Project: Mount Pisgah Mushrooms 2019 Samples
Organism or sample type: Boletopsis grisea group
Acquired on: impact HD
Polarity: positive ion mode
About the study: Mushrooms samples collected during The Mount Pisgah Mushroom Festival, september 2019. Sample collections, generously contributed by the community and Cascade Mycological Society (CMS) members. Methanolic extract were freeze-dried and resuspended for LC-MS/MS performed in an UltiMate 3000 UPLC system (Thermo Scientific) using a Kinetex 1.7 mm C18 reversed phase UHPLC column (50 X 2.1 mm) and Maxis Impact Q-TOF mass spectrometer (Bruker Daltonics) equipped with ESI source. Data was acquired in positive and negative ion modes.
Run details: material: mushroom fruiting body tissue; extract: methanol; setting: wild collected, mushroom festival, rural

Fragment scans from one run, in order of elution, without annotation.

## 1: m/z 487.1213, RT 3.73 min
323.0453:100 431.1187:63 307.0490:51 325.0604:46 365.0580:30 305.0343:30 322.0616:28 324.0489:26 448.1452:25 367.0733:18 289.0381:18 349.0625:15 366.0614:12 432.1210:10 308.0523:10 403.0862:10 472.1457:9 389.1065:9 326.0646:8 306.0379:7 304.0491:5 279.0532:5

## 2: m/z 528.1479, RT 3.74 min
325.0608:100 307.0493:57 289.0379:27 326.0642:21 367.0732:12 308.0528:11 409.0852:8 427.0967:6 290.0415:5 451.0976:4 327.0666:3 323.0449:3 368.0762:3 215.0175:2 279.0532:2

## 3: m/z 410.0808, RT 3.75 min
280.0480:100 308.0449:39 281.0516:18 309.0478:9 323.0453:6 396.0634:5 408.1011:5 410.0804:4 322.0601:4 305.0307:3 306.0385:3 291.0522:3 260.0043:3 354.0548:3 121.0039:3 378.0539:2 324.0502:2 282.0517:2 321.0294:2 408.1341:2

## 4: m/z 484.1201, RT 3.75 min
323.0450:100 324.0483:21 305.0335:18 306.0372:4 325.0510:3 365.0576:3 383.0688:3

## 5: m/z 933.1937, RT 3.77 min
323.0446:100 365.0570:52 324.0480:20 407.0695:15 366.0609:12 383.0687:12 425.0808:7 449.0820:5 305.0330:5 408.0725:4 325.0507:3 384.0719:3

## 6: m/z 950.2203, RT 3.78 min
323.0446:100 484.1197:57 383.0689:25 365.0571:20 324.0480:18 485.1221:16 425.0809:13 384.0719:5 366.0605:5 489.0755:4 407.0696:3 426.0847:3 486.1238:3 325.0513:3

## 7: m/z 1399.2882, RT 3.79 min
365.0573:100 323.0446:90 407.0694:41 425.0807:29 383.0686:22 366.0607:22 324.0481:17 449.0815:12 467.0927:9 408.0726:9 426.0841:6 384.0722:5 367.0629:4 305.0331:3 450.0850:3 485.1037:3 468.0952:3 325.0500:3

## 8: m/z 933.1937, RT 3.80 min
323.0450:100 365.0573:49 324.0483:18 407.0699:14 383.0689:12 366.0608:11 425.0807:7 305.0334:5 484.1202:5 449.0822:5 340.0480:4 382.0609:4 408.0727:4 325.0506:3 384.0725:3

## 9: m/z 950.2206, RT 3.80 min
323.0450:100 484.1202:62 383.0691:26 365.0576:21 324.0484:19 485.1233:17 425.0812:14 384.0723:6 489.0754:5 366.0609:5 407.0699:4 426.0844:3 486.1250:3 325.0509:3

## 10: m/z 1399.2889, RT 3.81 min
365.0574:100 323.0449:95 407.0696:40 425.0809:28 383.0692:23 366.0607:21 484.1200:17 324.0485:17 449.0815:11 467.0926:9 408.0731:9 426.0842:6 485.1155:5 384.0719:4 367.0631:3 305.0326:3 450.0845:3 325.0503:3 468.0961:2

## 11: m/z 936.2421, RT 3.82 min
323.0452:100 484.1204:60 383.0691:26 365.0577:24 324.0486:20 485.1232:17 425.0814:14 384.0726:6 366.0610:6 407.0701:5 426.0847:4 486.1254:3 325.0512:3 489.0760:3

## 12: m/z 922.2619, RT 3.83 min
351.0778:100 309.0651:34 352.0811:23 291.0535:15 411.1015:10 470.1407:7 453.1133:7 310.0684:7 475.0966:7 323.0451:5 353.0834:3 393.0904:3 292.0569:3 412.1046:3 471.1441:2
